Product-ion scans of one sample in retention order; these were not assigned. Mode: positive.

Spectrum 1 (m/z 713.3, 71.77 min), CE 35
strong (>30%): 583.4 669.5 695.6
medium (5-30%): 485.3 533.7 537.3 547.1 633.9 641.4 667.8

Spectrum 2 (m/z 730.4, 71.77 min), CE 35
strong (>30%): 447.1 448.2 615.9 642.4 678.3 686.9 696.0 713.0
medium (5-30%): 407.1 569.2

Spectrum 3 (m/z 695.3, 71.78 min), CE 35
strong (>30%): 267.2 429.2 514.8 515.6 533.3 651.4 659.2 676.4 677.3 677.9

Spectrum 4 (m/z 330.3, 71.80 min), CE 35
strong (>30%): 295.3 313.2
medium (5-30%): 312.6

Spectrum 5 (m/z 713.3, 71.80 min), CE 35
strong (>30%): 330.5 451.1 489.2 530.9 542.9 653.7 677.3 689.2 695.3 704.9

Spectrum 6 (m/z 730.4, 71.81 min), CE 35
strong (>30%): 303.3 332.6 407.0 411.4 447.1 448.2 569.0 696.2 713.1 714.0

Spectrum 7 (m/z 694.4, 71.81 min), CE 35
strong (>30%): 497.2 659.3 676.5
medium (5-30%): 353.0 532.5 570.1 621.1 675.6 677.2 685.4

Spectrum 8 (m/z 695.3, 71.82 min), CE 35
strong (>30%): 447.3 515.3 533.1 659.2 677.1
medium (5-30%): 257.1 393.2 489.3 497.3 677.8

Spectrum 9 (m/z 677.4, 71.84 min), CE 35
strong (>30%): 330.3 474.3 496.9 515.4 547.5 659.2
medium (5-30%): 355.2 537.5 649.3 660.3

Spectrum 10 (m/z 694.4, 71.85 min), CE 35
strong (>30%): 353.4 497.3 514.8
medium (5-30%): 331.3 430.2 659.0 663.5 676.5 677.1 684.9

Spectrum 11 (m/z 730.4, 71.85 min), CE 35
strong (>30%): 407.2 448.1 569.2
medium (5-30%): 230.3 376.9 447.1 551.4 633.6 696.2 712.8

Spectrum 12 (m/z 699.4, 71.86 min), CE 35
strong (>30%): 537.3
medium (5-30%): 365.2 538.4
weak (<5%): 421.2

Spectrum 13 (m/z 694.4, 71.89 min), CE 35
strong (>30%): 353.2 497.3 514.7 659.2 676.9
medium (5-30%): 261.0 515.3 647.5 663.3 675.9

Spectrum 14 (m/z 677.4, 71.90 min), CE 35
strong (>30%): 330.3 612.5 659.2
medium (5-30%): 417.1 479.0 513.4 516.5 613.1 615.8 645.6

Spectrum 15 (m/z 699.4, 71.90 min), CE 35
strong (>30%): 537.4
medium (5-30%): 365.1 538.4

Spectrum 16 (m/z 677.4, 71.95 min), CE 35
strong (>30%): 309.3 332.8 367.5 506.6 516.6 537.2 596.1 622.3 659.4
medium (5-30%): 243.3

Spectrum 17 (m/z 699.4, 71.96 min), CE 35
strong (>30%): 537.3
medium (5-30%): 365.2 538.4

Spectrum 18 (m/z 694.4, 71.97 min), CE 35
strong (>30%): 285.3 515.4 533.2 537.4 659.4 677.2
medium (5-30%): 257.3 354.3 497.1 660.4

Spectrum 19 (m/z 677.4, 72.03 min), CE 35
strong (>30%): 316.2 371.4 397.2 515.5 521.0 619.0 622.9 642.4 646.5 660.0

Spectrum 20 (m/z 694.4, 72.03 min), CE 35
strong (>30%): 226.9 354.2 393.2 498.3 533.3 565.2 659.3 660.2 676.9 677.7

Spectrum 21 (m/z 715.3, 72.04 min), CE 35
strong (>30%): 455.3 553.3 554.3 696.7 697.4
medium (5-30%): 293.1 312.4 351.1 581.2 671.2

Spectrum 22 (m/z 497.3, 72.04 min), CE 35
strong (>30%): 335.3 443.2 461.4 479.3
medium (5-30%): 243.2 261.2 284.3 351.2 369.3 387.4

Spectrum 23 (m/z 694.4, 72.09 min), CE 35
strong (>30%): 349.3 354.2 498.3 507.2 533.4 621.1 645.8 660.1 663.3 677.4

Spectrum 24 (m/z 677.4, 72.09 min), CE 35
strong (>30%): 618.6 659.9
medium (5-30%): 343.1 368.8 520.3 581.4 628.6 642.0 646.2 650.3

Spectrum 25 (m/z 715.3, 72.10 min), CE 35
strong (>30%): 358.3 429.1 525.4 553.3 554.4 555.1 611.8 696.5 697.4 705.2

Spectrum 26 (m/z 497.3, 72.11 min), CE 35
strong (>30%): 335.3 443.3 479.2
medium (5-30%): 243.2 261.2 284.3 351.3 369.3 405.1 461.2

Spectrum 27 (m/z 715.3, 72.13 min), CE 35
strong (>30%): 270.4 452.9 499.8 553.3 571.3 604.3 654.2 671.1 686.9 696.5

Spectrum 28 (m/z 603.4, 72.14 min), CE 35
strong (>30%): 567.4 585.3
medium (5-30%): 291.2 301.2 369.4 397.2 423.2 529.4 539.5 557.4

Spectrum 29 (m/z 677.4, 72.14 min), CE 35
strong (>30%): 375.2 384.9 660.0
medium (5-30%): 454.1 477.3 484.4 503.3 509.5 582.3 646.4

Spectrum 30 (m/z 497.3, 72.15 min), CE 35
strong (>30%): 284.4 335.2 443.3 461.3 479.3
medium (5-30%): 239.3 261.2 351.2 369.2 405.3

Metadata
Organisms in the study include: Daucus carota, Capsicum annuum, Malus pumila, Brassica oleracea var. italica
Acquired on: LTQ-FT (Thermo Fisher Scientific)
Sample: isolate: KDRI2022_SE62_KP008; tissue: fruit; organism: Capsicum annuum
Data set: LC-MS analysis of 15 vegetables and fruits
